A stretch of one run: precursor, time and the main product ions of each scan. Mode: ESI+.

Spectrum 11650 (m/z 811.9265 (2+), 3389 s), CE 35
strong (>30%): 680.659 736.763 737.489
medium (5-30%): 666.786 681.380 723.282 788.951 794.049 1165.567 1166.572

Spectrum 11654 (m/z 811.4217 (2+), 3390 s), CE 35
strong (>30%): 680.519 736.802 737.492
medium (5-30%): 666.521 679.910 722.963 788.398 789.072 793.704 1165.451

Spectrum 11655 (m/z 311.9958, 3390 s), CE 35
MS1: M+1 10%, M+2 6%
strong (>30%): 246.010 269.880 283.936
medium (5-30%): 204.007 205.954 210.085 211.149 247.080 248.043 249.149

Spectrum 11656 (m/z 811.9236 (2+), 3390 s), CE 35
strong (>30%): 680.724 736.648 737.334 789.026
medium (5-30%): 680.016 681.442 723.212 737.955 1165.520 1166.515

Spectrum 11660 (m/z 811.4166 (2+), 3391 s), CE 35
strong (>30%): 680.233 736.933
medium (5-30%): 666.235 680.966 722.815 788.348 788.955 793.679 1164.608 1165.536

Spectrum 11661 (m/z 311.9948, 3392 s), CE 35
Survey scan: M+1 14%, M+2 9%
strong (>30%): 246.016 269.938 283.998
medium (5-30%): 177.061 204.085 205.986 210.182 211.189 247.052 248.047

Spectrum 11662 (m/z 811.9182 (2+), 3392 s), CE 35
strong (>30%): 681.027 737.166
medium (5-30%): 666.898 680.330 723.522 737.993 789.051 794.125 1165.518 1166.588

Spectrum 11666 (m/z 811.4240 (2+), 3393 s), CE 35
strong (>30%): 680.239 736.913
medium (5-30%): 666.264 681.010 722.796 788.313 793.610 1164.566 1165.548 1222.511

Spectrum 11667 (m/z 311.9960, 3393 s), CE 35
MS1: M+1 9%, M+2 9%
strong (>30%): 246.011 269.923 283.926
medium (5-30%): 177.018 203.967 205.979 211.164 247.053 248.044
weak (<5%): 210.118

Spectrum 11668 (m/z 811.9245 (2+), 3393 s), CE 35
strong (>30%): 680.919 736.649 737.347
medium (5-30%): 666.270 680.192 723.266 738.031 788.958 1165.548 1166.525

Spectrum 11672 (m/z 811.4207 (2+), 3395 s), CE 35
strong (>30%): 680.236 736.763 737.464
medium (5-30%): 666.225 680.963 722.807 788.532 793.495 1164.630 1165.551

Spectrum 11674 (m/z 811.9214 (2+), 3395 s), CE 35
strong (>30%): 680.426 681.059 736.647 737.303 788.987
medium (5-30%): 667.166 723.276 737.976 1165.507 1166.467

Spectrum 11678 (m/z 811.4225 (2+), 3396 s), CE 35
strong (>30%): 680.593 736.907
medium (5-30%): 666.192 679.950 722.944 788.229 788.953 793.678 1164.492 1165.516

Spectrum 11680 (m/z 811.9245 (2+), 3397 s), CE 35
strong (>30%): 680.972 737.465
medium (5-30%): 667.018 680.225 723.282 736.650 788.962 1164.608 1165.577 1166.531

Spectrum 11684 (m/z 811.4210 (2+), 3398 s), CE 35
strong (>30%): 680.198 736.788
medium (5-30%): 666.117 680.953 722.759 737.475 788.278 794.063 1164.507 1165.476

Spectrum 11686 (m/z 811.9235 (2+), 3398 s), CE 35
strong (>30%): 680.597 736.690 737.448
medium (5-30%): 666.631 681.458 723.482 788.992 794.143 1165.502 1166.503

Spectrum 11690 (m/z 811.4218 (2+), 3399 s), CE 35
strong (>30%): 680.179 736.822
medium (5-30%): 666.231 680.998 722.778 737.578 788.314 793.766 1164.813 1165.583

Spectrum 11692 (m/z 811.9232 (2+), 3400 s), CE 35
strong (>30%): 680.927 736.703 737.310
medium (5-30%): 680.085 723.277 737.992 788.825 794.219 1165.527 1166.515

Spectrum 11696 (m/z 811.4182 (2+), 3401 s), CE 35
strong (>30%): 680.246 736.928
medium (5-30%): 666.216 680.974 722.945 788.510 793.650 1066.491 1165.466 1222.585

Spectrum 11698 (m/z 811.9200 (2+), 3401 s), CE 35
strong (>30%): 680.936 736.805 737.500
medium (5-30%): 666.497 680.197 723.478 788.856 794.209 1165.498 1166.483

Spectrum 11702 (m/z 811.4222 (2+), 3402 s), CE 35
strong (>30%): 680.205 736.780
medium (5-30%): 666.128 680.942 722.972 737.390 788.575 793.631 1066.520 1165.502

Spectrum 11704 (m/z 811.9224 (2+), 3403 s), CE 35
strong (>30%): 680.993 736.674 737.411
medium (5-30%): 666.818 680.267 723.088 788.880 793.961 1165.488 1166.515

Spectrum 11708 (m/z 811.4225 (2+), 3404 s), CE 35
strong (>30%): 680.259 736.729 737.468
medium (5-30%): 666.382 681.017 722.782 788.296 789.019 794.046 1165.476

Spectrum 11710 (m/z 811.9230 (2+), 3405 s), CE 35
strong (>30%): 680.181 680.962 736.689 737.350
medium (5-30%): 666.922 723.146 738.044 789.012 794.128 1166.457

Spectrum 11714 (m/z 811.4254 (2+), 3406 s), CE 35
strong (>30%): 680.502 736.917
medium (5-30%): 666.229 679.823 723.019 788.558 793.730 1164.405 1165.501 1222.550

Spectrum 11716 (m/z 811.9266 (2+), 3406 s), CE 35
strong (>30%): 680.923 736.790 737.515
medium (5-30%): 666.686 680.180 723.162 788.850 1165.512 1166.507 1223.541

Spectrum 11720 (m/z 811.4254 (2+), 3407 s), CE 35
strong (>30%): 680.237 736.734
medium (5-30%): 666.602 680.951 722.895 728.014 737.464 788.435 1164.484 1165.516

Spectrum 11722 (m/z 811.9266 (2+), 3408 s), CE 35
strong (>30%): 680.944 736.714 737.536
medium (5-30%): 666.969 680.186 723.520 788.904 794.072 1165.564 1166.546

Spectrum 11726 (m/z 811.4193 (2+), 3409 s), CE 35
strong (>30%): 680.250 736.768
medium (5-30%): 666.545 680.953 722.877 737.457 788.489 793.691 1164.481 1165.502

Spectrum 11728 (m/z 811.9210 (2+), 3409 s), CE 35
strong (>30%): 680.650 736.688 737.485
medium (5-30%): 666.074 681.399 723.565 788.985 794.097 1165.624 1166.545

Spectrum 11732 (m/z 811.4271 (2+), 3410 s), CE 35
strong (>30%): 680.232 736.987
medium (5-30%): 666.532 681.102 722.743 736.320 788.453 789.111 1164.522 1165.566

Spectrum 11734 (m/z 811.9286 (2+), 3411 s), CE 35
strong (>30%): 680.883 736.820 737.500
medium (5-30%): 666.979 680.173 723.300 788.947 794.079 1165.512 1166.525

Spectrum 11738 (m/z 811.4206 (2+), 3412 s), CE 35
strong (>30%): 680.232 736.728 737.486
medium (5-30%): 666.363 681.007 722.811 788.557 1066.416 1164.655 1165.568

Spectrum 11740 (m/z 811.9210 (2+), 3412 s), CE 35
strong (>30%): 680.933 736.797 737.532
medium (5-30%): 666.920 680.141 723.464 788.928 1066.399 1165.479 1166.445

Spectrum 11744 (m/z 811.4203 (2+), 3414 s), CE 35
strong (>30%): 680.214 736.785 737.507
medium (5-30%): 666.175 680.882 723.143 788.511 1164.489 1165.502 1222.615

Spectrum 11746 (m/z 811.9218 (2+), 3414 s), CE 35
strong (>30%): 680.952 736.749 737.487
medium (5-30%): 666.733 680.186 723.452 788.826 794.170 1165.460 1166.556

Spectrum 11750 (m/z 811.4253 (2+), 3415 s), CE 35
strong (>30%): 680.414 736.789 737.563
medium (5-30%): 666.109 722.937 788.501 793.668 1066.414 1165.540 1222.520

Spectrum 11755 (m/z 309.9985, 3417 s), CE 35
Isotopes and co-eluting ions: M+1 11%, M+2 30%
strong (>30%): 246.055 267.900 281.958
medium (5-30%): 176.956 202.026 204.081 244.044 245.070 247.147
weak (<5%): 208.010

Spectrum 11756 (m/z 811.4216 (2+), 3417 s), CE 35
strong (>30%): 680.369 736.960
medium (5-30%): 666.573 722.970 728.084 788.500 793.715 1164.552 1165.599
weak (<5%): 1066.543

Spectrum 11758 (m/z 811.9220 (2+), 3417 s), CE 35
strong (>30%): 680.967 736.884 737.595
medium (5-30%): 666.969 680.255 723.559 789.032 794.605 1165.623 1166.505

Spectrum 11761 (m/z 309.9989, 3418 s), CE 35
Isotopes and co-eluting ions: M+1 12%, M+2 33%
strong (>30%): 246.098 268.018 281.971
medium (5-30%): 177.097 202.038 204.007 208.115 209.194 244.025 247.089

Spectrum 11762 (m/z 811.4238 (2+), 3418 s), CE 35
strong (>30%): 680.323 737.071
medium (5-30%): 666.139 722.863 736.435 788.312 793.557 1164.381 1165.497 1222.548

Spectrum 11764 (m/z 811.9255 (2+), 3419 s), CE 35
strong (>30%): 681.009 736.600 737.486
medium (5-30%): 666.958 680.214 723.492 788.975 794.629 1165.556 1166.509

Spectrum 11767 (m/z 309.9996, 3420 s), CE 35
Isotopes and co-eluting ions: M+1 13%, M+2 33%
strong (>30%): 245.981 268.014 281.968
medium (5-30%): 177.058 202.063 204.087 208.114 243.993 247.135
weak (<5%): 209.122

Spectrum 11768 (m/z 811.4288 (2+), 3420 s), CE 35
strong (>30%): 680.578 736.977
medium (5-30%): 666.282 679.947 723.225 736.354 788.496 793.802 1164.513 1165.515

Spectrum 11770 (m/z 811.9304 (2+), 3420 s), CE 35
strong (>30%): 680.932 736.797 737.496
medium (5-30%): 666.933 680.120 723.705 788.922 794.207 1165.526 1166.489

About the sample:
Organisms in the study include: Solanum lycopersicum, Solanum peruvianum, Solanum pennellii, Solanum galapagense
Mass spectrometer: LTQ-FT (Thermo Fisher Scientific)
Sample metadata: tissue: fruit; organism: Solanum lycopersicum; cultivar: Furikoma
Project: Comparison of fruit metabolites among tomato varieties 2
